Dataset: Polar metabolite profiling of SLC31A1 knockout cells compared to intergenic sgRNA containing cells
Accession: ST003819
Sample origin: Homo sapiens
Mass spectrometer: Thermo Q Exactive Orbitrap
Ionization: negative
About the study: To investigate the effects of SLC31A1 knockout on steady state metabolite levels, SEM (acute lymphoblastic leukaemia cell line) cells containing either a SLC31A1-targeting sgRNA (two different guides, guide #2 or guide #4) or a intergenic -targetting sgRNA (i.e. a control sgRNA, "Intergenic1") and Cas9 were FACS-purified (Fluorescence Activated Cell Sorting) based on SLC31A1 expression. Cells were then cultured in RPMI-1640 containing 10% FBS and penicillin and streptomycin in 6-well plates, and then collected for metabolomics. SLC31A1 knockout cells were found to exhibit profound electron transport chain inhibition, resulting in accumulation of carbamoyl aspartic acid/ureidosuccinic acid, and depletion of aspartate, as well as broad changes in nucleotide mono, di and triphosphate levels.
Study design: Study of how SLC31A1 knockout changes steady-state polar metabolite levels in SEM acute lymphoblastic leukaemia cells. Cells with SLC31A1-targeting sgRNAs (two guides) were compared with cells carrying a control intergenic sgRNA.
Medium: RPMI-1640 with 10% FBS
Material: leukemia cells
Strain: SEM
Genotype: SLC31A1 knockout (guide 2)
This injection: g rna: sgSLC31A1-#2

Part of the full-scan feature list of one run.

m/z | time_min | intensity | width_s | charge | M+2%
136.994 | 2.88 | 6.2e6 | 15 | 1 | -
148.994 | 2.90 | 1.3e8 | 105 | 1 | 4
193.008 | 2.90 | 4.8e7 | 109 | - | -
120.999 | 2.90 | 2.2e7 | 37 | 1 | -
150.002 | 2.90 | 1.2e7 | 100 | 1 | -
180.988 | 2.90 | 9.8e6 | 99 | - | -
138.020 | 2.90 | 8.1e6 | 14 | - | -
122.007 | 2.90 | 7.0e6 | 33 | - | -
220.019 | 2.90 | 3.7e6 | 103 | - | -
468.953 | 2.92 | 2.7e6 | 62 | - | -
179.995 | 2.94 | 1.6e7 | 103 | - | -
490.880 | 2.96 | 1.9e6 | 70 | - | -
122.007 | 2.98 | 4.8e6 | 12 | - | -
138.020 | 3.01 | 8.3e6 | 13 | 1 | -
161.989 | 3.01 | 6.2e6 | 14 | - | -
227.020 | 3.01 | 2.3e6 | 12 | 1 | -
136.994 | 3.05 | 5.8e6 | 6 | - | -
178.984 | 3.15 | 1.6e6 | 49 | - | -
111.009 | 3.21 | 4.4e6 | 10 | 1 | -
120.999 | 3.34 | 2.0e7 | 27 | - | -
161.989 | 3.34 | 6.5e6 | 52 | - | -
136.994 | 3.34 | 6.2e6 | 38 | - | -
166.054 | 3.34 | 1.6e6 | 130 | - | -
94.980 | 3.36 | 5.0e6 | 62 | - | -
138.020 | 3.40 | 7.7e6 | 20 | - | -
120.999 | 3.42 | 1.9e7 | 7 | - | -
458.909 | 3.44 | 5.5e7 | 45 | 1 | 18
124.991 | 3.44 | 9.4e6 | 8 | 1 | -
410.960 | 3.48 | 2.1e6 | 20 | 1 | -
461.907 | 3.48 | 1.9e6 | 40 | - | -
110.991 | 3.50 | 6.1e6 | 6 | - | -
135.986 | 3.50 | 2.6e6 | 73 | - | -
120.999 | 3.56 | 1.8e7 | 35 | 1 | -
122.991 | 3.56 | 5.2e6 | 7 | - | -
120.009 | 3.58 | 1.6e6 | 109 | - | -
151.963 | 3.58 | 1.6e6 | 43 | - | -
123.009 | 3.61 | 2.9e6 | 9 | - | -
152.971 | 3.61 | 2.4e6 | 40 | - | -
138.986 | 3.63 | 4.2e6 | 9 | - | -
166.985 | 3.65 | 1.6e6 | 96 | - | -
124.994 | 3.67 | 5.1e6 | 12 | - | -
138.986 | 3.73 | 5.9e6 | 6 | - | -
94.980 | 3.73 | 4.7e6 | 38 | - | -
147.020 | 3.77 | 9.1e6 | 23 | - | -
854.888 | 3.77 | 8.5e6 | 22 | 1 | 27
123.009 | 3.77 | 5.0e6 | 9 | - | -
153.007 | 3.77 | 2.4e6 | 39 | - | -
124.994 | 3.79 | 6.7e6 | 7 | - | -
129.019 | 3.79 | 1.9e6 | 12 | - | -
200.956 | 3.79 | 1.6e6 | 39 | - | -
142.963 | 3.81 | 1.0e7 | 40 | - | -
291.956 | 3.81 | 4.0e6 | 36 | - | -
430.928 | 3.81 | 3.0e6 | 30 | - | -
426.937 | 3.83 | 5.5e8 | 32 | 1 | 13
292.964 | 3.83 | 3.6e7 | 33 | 1 | -
338.958 | 3.83 | 3.3e7 | 33 | 1 | 13
114.968 | 3.83 | 3.6e6 | 37 | - | -
136.994 | 3.84 | 5.1e6 | 20 | - | -
153.992 | 3.84 | 4.3e6 | 18 | - | -
154.963 | 3.86 | 4.3e7 | 43 | 1 | 9
126.968 | 3.86 | 1.9e7 | 40 | - | -
170.958 | 3.86 | 5.3e6 | 32 | 1 | 11
185.964 | 3.86 | 5.0e6 | 40 | 1 | -
261.958 | 3.86 | 2.1e6 | 31 | - | -
186.957 | 3.88 | 7.2e6 | 37 | - | -
382.947 | 3.90 | 6.8e6 | 34 | 1 | -
294.960 | 3.90 | 5.0e6 | 33 | - | -
136.004 | 3.90 | 3.9e6 | 33 | 1 | -
426.913 | 3.90 | 3.9e6 | 24 | - | -
184.961 | 3.94 | 7.7e7 | 41 | - | -
228.951 | 3.94 | 1.4e7 | 39 | 1 | -
123.009 | 3.94 | 6.5e6 | 25 | - | -
289.953 | 3.94 | 5.1e6 | 40 | - | -
426.961 | 3.94 | 2.6e6 | 20 | - | -
153.992 | 3.96 | 4.9e6 | 6 | - | -
139.989 | 3.96 | 3.9e6 | 7 | - | -
154.985 | 3.98 | 3.9e6 | 22 | - | -
110.991 | 4.02 | 3.7e7 | 24 | - | -
822.913 | 4.06 | 1.5e7 | 29 | 1 | -
154.984 | 4.06 | 3.5e6 | 5 | - | -
394.930 | 4.06 | 3.0e6 | 8 | - | -
151.963 | 4.06 | 2.4e6 | 7 | - | -
128.964 | 4.06 | 1.7e6 | 31 | - | -
394.750 | 4.09 | 2.3e6 | 9 | - | -
618.957 | 4.11 | 5.2e6 | 30 | 1 | -
824.911 | 4.11 | 4.1e6 | 33 | - | -
110.991 | 4.13 | 4.6e7 | 7 | - | -
123.999 | 4.13 | 4.9e6 | 11 | - | -
106.996 | 4.13 | 2.7e6 | 14 | - | -
226.008 | 4.15 | 1.8e6 | 14 | - | -
87.996 | 4.19 | 2.9e6 | 13 | - | -
169.992 | 4.21 | 7.1e7 | 17 | - | -
153.992 | 4.23 | 7.2e6 | 17 | - | -
395.181 | 4.23 | 3.3e6 | 20 | - | -
258.007 | 4.23 | 1.6e6 | 10 | - | -
110.991 | 4.25 | 5.9e7 | 7 | - | -
123.999 | 4.25 | 5.6e6 | 7 | - | -
395.168 | 4.29 | 4.8e6 | 29 | - | -
394.930 | 4.30 | 5.7e6 | 11 | - | -
138.968 | 4.30 | 2.5e6 | 46 | - | -
92.014 | 4.30 | 2.0e6 | 18 | - | -
111.009 | 4.30 | 1.8e6 | 22 | - | -
169.992 | 4.32 | 8.9e7 | 7 | - | -
87.996 | 4.32 | 4.1e6 | 13 | - | -
394.762 | 4.36 | 4.1e6 | 16 | - | -
169.992 | 4.40 | 1.1e8 | 5 | - | -
138.991 | 4.40 | 2.7e6 | 7 | - | -
153.988 | 4.40 | 2.4e6 | 18 | - | -
395.175 | 4.42 | 6.4e6 | 16 | - | -
394.748 | 4.42 | 3.8e6 | 8 | - | -
82.996 | 4.42 | 3.1e6 | 57 | - | -
152.984 | 4.42 | 2.5e6 | 28 | - | -
244.007 | 4.42 | 1.7e6 | 15 | - | -
241.974 | 4.42 | 1.6e6 | 24 | - | -
153.992 | 4.44 | 8.5e6 | 32 | - | -
153.992 | 4.44 | 8.4e6 | 28 | - | -
310.977 | 4.44 | 2.0e6 | 10 | - | -
138.980 | 4.46 | 2.7e6 | 22 | - | -
110.991 | 4.48 | 6.7e7 | 14 | - | -
204.998 | 4.48 | 1.8e6 | 10 | - | -
257.942 | 4.50 | 1.7e6 | 20 | - | -
106.996 | 4.51 | 4.6e6 | 15 | - | -
247.977 | 4.51 | 1.8e6 | 30 | - | -
257.873 | 4.53 | 7.7e6 | 24 | - | -
155.976 | 4.53 | 3.6e6 | 8 | - | -
108.003 | 4.53 | 1.6e6 | 25 | - | -
395.000 | 4.55 | 6.5e6 | 33 | - | -
123.986 | 4.55 | 4.3e6 | 31 | - | -
176.984 | 4.55 | 3.1e6 | 56 | - | -
156.001 | 4.57 | 2.4e6 | 17 | - | -
243.985 | 4.57 | 2.3e6 | 28 | - | -
198.014 | 4.57 | 1.9e6 | 10 | - | -
174.014 | 4.57 | 1.7e6 | 18 | - | -
87.885 | 4.59 | 2.3e7 | 23 | - | -
112.987 | 4.59 | 4.7e6 | 69 | - | -
215.988 | 4.59 | 2.0e6 | 30 | - | -
236.968 | 4.59 | 1.8e6 | 28 | - | -
151.981 | 4.61 | 1.0e7 | 36 | - | -
394.930 | 4.61 | 6.5e6 | 14 | - | -
201.996 | 4.61 | 1.7e6 | 18 | - | -
111.994 | 4.63 | 5.0e6 | 71 | - | -
257.955 | 4.63 | 2.7e6 | 20 | - | -
151.994 | 4.63 | 2.5e6 | 15 | - | -
286.971 | 4.63 | 2.4e6 | 9 | - | -
306.843 | 4.63 | 2.1e6 | 29 | - | -
202.995 | 4.63 | 2.0e6 | 12 | - | -
196.979 | 4.65 | 1.6e7 | 74 | - | -
395.171 | 4.65 | 6.7e6 | 17 | - | -
202.014 | 4.65 | 2.1e6 | 8 | - | -
208.973 | 4.67 | 2.4e6 | 59 | - | -
244.973 | 4.69 | 1.1e7 | 70 | - | -
263.971 | 4.69 | 1.7e6 | 20 | - | -
309.993 | 4.69 | 1.6e6 | 10 | - | -
87.885 | 4.71 | 2.7e7 | 16 | - | -
352.971 | 4.71 | 1.3e7 | 72 | - | -
87.997 | 4.71 | 7.6e6 | 24 | - | -
94.996 | 4.71 | 3.7e6 | 56 | - | -
138.968 | 4.71 | 1.7e6 | 8 | - | -
194.011 | 4.71 | 1.7e6 | 6 | - | -
110.991 | 4.73 | 6.8e7 | 15 | - | -
206.990 | 4.73 | 4.1e6 | 38 | - | -
261.974 | 4.73 | 3.9e6 | 39 | - | -
234.985 | 4.73 | 3.7e6 | 47 | - | -
395.185 | 4.73 | 2.2e6 | 7 | - | -
170.991 | 4.73 | 1.8e6 | 13 | - | -
257.992 | 4.75 | 1.6e7 | 71 | - | -
394.986 | 4.75 | 1.5e7 | 84 | - | -
307.000 | 4.75 | 4.4e6 | 74 | - | -
229.016 | 4.75 | 2.5e6 | 20 | - | -
205.982 | 4.75 | 2.2e6 | 14 | - | -
139.985 | 4.76 | 4.3e6 | 67 | - | -
140.990 | 4.76 | 2.7e6 | 60 | - | -
350.964 | 4.76 | 2.2e6 | 32 | - | -
200.983 | 4.76 | 2.1e6 | 45 | - | -
257.995 | 4.78 | 2.3e7 | 75 | - | -
258.089 | 4.78 | 8.4e6 | 59 | - | -
188.984 | 4.78 | 4.2e6 | 56 | - | -
353.974 | 4.78 | 3.4e6 | 12 | - | -
189.979 | 4.78 | 3.0e6 | 32 | - | -
154.003 | 4.78 | 2.7e6 | 70 | - | -
198.014 | 4.78 | 2.5e6 | 18 | - | -
307.126 | 4.78 | 2.2e6 | 12 | - | -
149.997 | 4.78 | 1.9e6 | 10 | - | -
244.007 | 4.78 | 1.7e6 | 15 | - | -
88.218 | 4.78 | 1.6e6 | 29 | - | -
201.002 | 4.80 | 7.4e6 | 66 | - | -
126.986 | 4.80 | 2.2e6 | 32 | - | -
310.977 | 4.80 | 2.0e6 | 17 | - | -
138.986 | 4.82 | 4.2e8 | 75 | - | -
124.994 | 4.82 | 1.2e7 | 95 | - | -
201.992 | 4.82 | 1.1e7 | 69 | - | -
230.995 | 4.82 | 2.4e6 | 51 | - | -
218.975 | 4.82 | 1.6e6 | 16 | - | -
259.984 | 4.84 | 3.3e8 | 75 | - | -
233.981 | 4.84 | 2.7e7 | 70 | - | -
274.980 | 4.84 | 1.1e7 | 62 | - | -
172.023 | 4.84 | 1.1e7 | 74 | - | -
204.979 | 4.84 | 1.0e7 | 67 | - | -
257.870 | 4.84 | 9.4e6 | 16 | - | -
235.977 | 4.84 | 4.0e6 | 45 | - | -
243.984 | 4.84 | 2.7e6 | 10 | - | -
261.990 | 4.84 | 2.5e6 | 7 | - | -
306.841 | 4.84 | 2.0e6 | 16 | - | -
197.481 | 4.86 | 2.2e6 | 12 | - | -
220.974 | 4.86 | 1.8e6 | 14 | - | -
153.993 | 4.88 | 9.0e6 | 45 | - | -
189.992 | 4.88 | 7.0e6 | 69 | - | -
184.023 | 4.88 | 3.5e6 | 63 | - | -
108.003 | 4.88 | 1.9e6 | 16 | - | -
307.131 | 4.88 | 1.7e6 | 8 | - | -
168.045 | 4.90 | 3.5e6 | 63 | - | -
257.963 | 4.92 | 8.2e6 | 74 | - | -
88.107 | 4.92 | 3.4e6 | 35 | - | -
350.975 | 4.94 | 1.4e8 | 77 | 1 | -
169.992 | 4.94 | 1.3e8 | 40 | - | -
273.976 | 4.94 | 6.3e7 | 74 | - | -
122.991 | 4.94 | 5.2e7 | 82 | - | -
232.973 | 4.94 | 3.5e7 | 75 | - | -
200.018 | 4.94 | 2.9e7 | 71 | 1 | -
261.981 | 4.94 | 2.5e7 | 69 | - | -
199.010 | 4.94 | 2.2e7 | 70 | - | -
227.005 | 4.94 | 2.1e7 | 67 | 1 | -
230.981 | 4.94 | 1.0e7 | 68 | - | -
228.978 | 4.94 | 8.0e6 | 67 | - | -
256.973 | 4.94 | 5.7e6 | 53 | - | -
134.007 | 4.94 | 5.4e6 | 63 | - | -
153.989 | 4.94 | 3.1e6 | 62 | - | -
153.946 | 4.94 | 2.2e6 | 43 | - | -
257.981 | 4.96 | 3.0e9 | 75 | 1 | 9
229.986 | 4.96 | 2.5e8 | 75 | 1 | 9
275.979 | 4.96 | 5.7e7 | 75 | - | -
242.982 | 4.96 | 2.1e7 | 74 | - | -
216.979 | 4.96 | 1.5e7 | 69 | - | -
203.995 | 4.96 | 1.0e7 | 64 | - | -
151.981 | 4.96 | 9.3e6 | 17 | - | -
226.009 | 4.96 | 5.4e6 | 43 | - | -
259.970 | 4.96 | 3.4e6 | 72 | - | -
164.018 | 4.96 | 3.1e6 | 75 | - | -
218.990 | 4.96 | 2.6e6 | 33 | - | -
219.982 | 4.96 | 2.3e6 | 31 | - | -
167.988 | 4.96 | 1.7e6 | 7 | - | -
178.988 | 4.96 | 1.7e6 | 9 | - | -
303.974 | 4.98 | 5.5e7 | 74 | - | -
213.992 | 4.98 | 2.1e7 | 71 | - | -
123.999 | 4.98 | 1.2e7 | 66 | - | -
306.967 | 4.98 | 7.3e6 | 62 | - | -
124.987 | 4.98 | 3.3e6 | 18 | - | -
154.993 | 4.98 | 2.9e6 | 62 | - | -
395.022 | 4.98 | 2.4e6 | 11 | - | -
139.029 | 4.98 | 2.1e6 | 49 | - | -
78.906 | 4.98 | 2.0e6 | 39 | - | -
87.885 | 4.99 | 2.7e7 | 8 | - | -
139.989 | 4.99 | 2.7e7 | 49 | - | -
154.985 | 4.99 | 8.2e6 | 80 | - | -
107.991 | 4.99 | 7.3e6 | 103 | - | -
306.971 | 4.99 | 5.7e6 | 24 | - | -
244.007 | 4.99 | 2.1e6 | 16 | - | -
154.047 | 4.99 | 2.0e6 | 29 | - | -
192.979 | 4.99 | 2.0e6 | 13 | - | -
173.007 | 5.01 | 4.5e6 | 36 | - | -
205.974 | 5.01 | 3.5e6 | 68 | - | -
260.987 | 5.03 | 2.9e7 | 71 | - | -
277.990 | 5.03 | 7.9e6 | 31 | - | -
123.994 | 5.03 | 4.8e6 | 43 | - | -
207.982 | 5.03 | 4.1e6 | 43 | - | -
790.881 | 5.03 | 3.6e6 | 25 | - | -
198.990 | 5.05 | 1.1e7 | 71 | - | -
171.015 | 5.05 | 7.4e6 | 68 | - | -
204.998 | 5.05 | 1.6e6 | 8 | - | -
205.987 | 5.07 | 3.2e7 | 72 | - | -
139.989 | 5.07 | 2.7e7 | 18 | - | -
215.995 | 5.07 | 7.1e6 | 68 | - | -
258.003 | 5.07 | 4.9e6 | 52 | - | -
174.002 | 5.07 | 4.8e6 | 40 | - | -
395.007 | 5.07 | 4.7e6 | 17 | - | -
228.996 | 5.07 | 4.3e6 | 39 | - | -
243.990 | 5.07 | 3.5e6 | 16 | - | -
88.108 | 5.07 | 2.7e6 | 28 | - | -
241.974 | 5.07 | 2.2e6 | 33 | - | -
152.989 | 5.09 | 1.7e8 | 86 | 1 | -
87.885 | 5.09 | 3.1e7 | 6 | - | -
140.982 | 5.09 | 2.1e7 | 72 | - | -
212.984 | 5.09 | 8.1e6 | 71 | - | -
214.987 | 5.09 | 5.0e6 | 61 | - | -
217.982 | 5.09 | 2.0e6 | 47 | - | -
138.020 | 5.11 | 3.4e7 | 75 | - | -
106.996 | 5.11 | 6.5e6 | 38 | - | -
138.968 | 5.11 | 2.5e6 | 14 | - | -
308.990 | 5.13 | 1.2e7 | 74 | - | -
394.930 | 5.13 | 7.8e6 | 25 | - | -
152.985 | 5.13 | 2.8e6 | 58 | - | -
76.748 | 5.13 | 2.4e6 | 47 | - | -
168.984 | 5.15 | 1.7e7 | 85 | - | -
301.011 | 5.15 | 8.7e6 | 70 | - | -
398.956 | 5.15 | 6.4e6 | 38 | - | -
262.988 | 5.15 | 5.9e6 | 38 | - | -
174.984 | 5.15 | 5.7e6 | 36 | - | -
225.997 | 5.15 | 4.4e6 | 67 | - | -
306.842 | 5.15 | 2.5e6 | 29 | - | -
261.989 | 5.15 | 2.2e6 | 11 | - | -
192.979 | 5.15 | 2.1e6 | 17 | - | -
197.987 | 5.17 | 1.4e8 | 76 | - | -
170.995 | 5.17 | 9.8e6 | 70 | - | -
162.002 | 5.17 | 7.6e6 | 66 | - | -
275.972 | 5.17 | 7.0e6 | 64 | - | -
199.982 | 5.17 | 6.9e6 | 71 | - | -
257.959 | 5.17 | 4.5e6 | 49 | - | -
352.981 | 5.17 | 3.0e6 | 51 | - | -
394.743 | 5.17 | 2.0e6 | 7 | - | -
260.980 | 5.19 | 3.4e7 | 76 | - | -
309.984 | 5.19 | 1.0e7 | 61 | - | -
151.981 | 5.19 | 8.3e6 | 25 | - | -
185.969 | 5.19 | 6.0e6 | 79 | - | -
176.017 | 5.19 | 1.7e6 | 53 | - | -
98.743 | 5.21 | 6.8e6 | 81 | - | -
177.979 | 5.21 | 4.5e6 | 67 | - | -
198.002 | 5.21 | 4.3e6 | 32 | - | -
247.977 | 5.21 | 2.1e6 | 24 | - | -
309.993 | 5.21 | 1.9e6 | 9 | - | -
110.991 | 5.22 | 7.6e7 | 18 | - | -
87.885 | 5.22 | 3.4e7 | 9 | - | -
231.990 | 5.22 | 3.2e7 | 71 | 1 | -
87.884 | 5.22 | 1.1e7 | 23 | - | -
261.996 | 5.22 | 9.3e6 | 62 | - | -
304.978 | 5.22 | 8.7e6 | 74 | - | -
395.172 | 5.22 | 8.2e6 | 26 | - | -
106.996 | 5.22 | 5.3e6 | 5 | - | -
152.984 | 5.22 | 3.5e6 | 51 | - | -
395.045 | 5.22 | 3.0e6 | 14 | - | -
258.024 | 5.22 | 2.4e6 | 60 | - | -
139.030 | 5.22 | 1.7e6 | 23 | - | -
790.942 | 5.24 | 7.0e8 | 61 | 1 | 23
217.986 | 5.24 | 1.6e7 | 71 | - | -
277.975 | 5.24 | 6.0e6 | 67 | - | -
261.974 | 5.24 | 5.3e6 | 25 | - | -
202.987 | 5.24 | 4.1e6 | 62 | - | -
260.969 | 5.24 | 4.1e6 | 16 | - | -
307.127 | 5.24 | 2.4e6 | 30 | - | -
87.997 | 5.26 | 1.0e7 | 38 | - | -
258.000 | 5.26 | 8.4e6 | 75 | - | -
394.751 | 5.26 | 7.2e6 | 31 | - | -
277.996 | 5.26 | 5.3e6 | 66 | - | -
234.969 | 5.26 | 4.4e6 | 68 | - | -
200.983 | 5.26 | 1.8e6 | 10 | - | -
88.218 | 5.26 | 1.7e6 | 22 | - | -
394.965 | 5.28 | 3.3e9 | 81 | 1 | 8
306.985 | 5.28 | 8.4e8 | 72 | 1 | 9
153.997 | 5.28 | 5.1e8 | 74 | 1 | 5
278.983 | 5.28 | 5.8e6 | 31 | - | -
790.866 | 5.28 | 4.9e6 | 34 | - | -
226.009 | 5.28 | 4.8e6 | 15 | - | -
88.107 | 5.28 | 3.9e6 | 30 | - | -
152.985 | 5.28 | 2.9e6 | 13 | - | -
229.974 | 5.28 | 2.2e6 | 12 | - | -
197.977 | 5.28 | 1.6e6 | 9 | - | -
276.987 | 5.30 | 6.0e7 | 71 | - | -
260.992 | 5.30 | 4.9e7 | 70 | - | -
245.981 | 5.30 | 2.0e7 | 72 | - | -
135.986 | 5.30 | 9.2e6 | 98 | - | -
106.996 | 5.30 | 6.1e6 | 8 | - | -
214.995 | 5.30 | 4.0e6 | 67 | - | -
212.017 | 5.30 | 3.2e6 | 59 | - | -
258.096 | 5.32 | 7.2e6 | 8 | - | -
321.985 | 5.32 | 7.0e6 | 45 | - | -
154.996 | 5.32 | 4.5e6 | 58 | - | -
178.987 | 5.32 | 2.2e6 | 31 | - | -
257.864 | 5.32 | 2.2e6 | 9 | - | -
397.963 | 5.34 | 4.3e7 | 81 | 1 | -
175.010 | 5.34 | 8.2e6 | 63 | - | -
394.930 | 5.34 | 7.1e6 | 14 | - | -
305.970 | 5.34 | 6.8e6 | 56 | - | -
218.990 | 5.34 | 2.5e6 | 7 | - | -
110.993 | 5.34 | 2.3e6 | 8 | - | -
108.003 | 5.34 | 2.1e6 | 15 | - | -
345.001 | 5.34 | 1.8e6 | 13 | - | -
171.988 | 5.36 | 8.9e6 | 63 | - | -
153.993 | 5.36 | 7.8e6 | 6 | - | -
394.923 | 5.36 | 4.5e6 | 9 | - | -
257.959 | 5.36 | 4.3e6 | 9 | - | -
200.013 | 5.36 | 2.9e6 | 64 | - | -
154.048 | 5.36 | 1.6e6 | 16 | - | -
257.868 | 5.38 | 5.3e6 | 5 | - | -
246.985 | 5.40 | 3.2e6 | 51 | - | -
214.009 | 5.44 | 1.8e6 | 13 | - | -
228.012 | 5.45 | 5.4e7 | 12 | 1 | 3
758.971 | 5.45 | 3.4e7 | 13 | 1 | 19
123.999 | 5.45 | 5.3e6 | 39 | - | -
198.014 | 5.45 | 5.0e6 | 13 | - | -
275.013 | 5.47 | 9.8e7 | 12 | 1 | 5
362.993 | 5.47 | 7.6e7 | 12 | 1 | 2
269.039 | 5.47 | 2.3e7 | 13 | 1 | 5
272.002 | 5.47 | 1.6e7 | 10 | 1 | 7
245.015 | 5.47 | 8.9e6 | 13 | - | -
217.020 | 5.47 | 5.6e6 | 10 | 1 | -
229.035 | 5.47 | 5.2e6 | 9 | - | -
395.176 | 5.47 | 4.3e6 | 22 | - | -
126.986 | 5.47 | 3.6e6 | 10 | - | -
319.003 | 5.47 | 2.8e6 | 7 | - | -
246.023 | 5.47 | 2.4e6 | 9 | - | -
261.010 | 5.47 | 1.7e6 | 6 | - | -
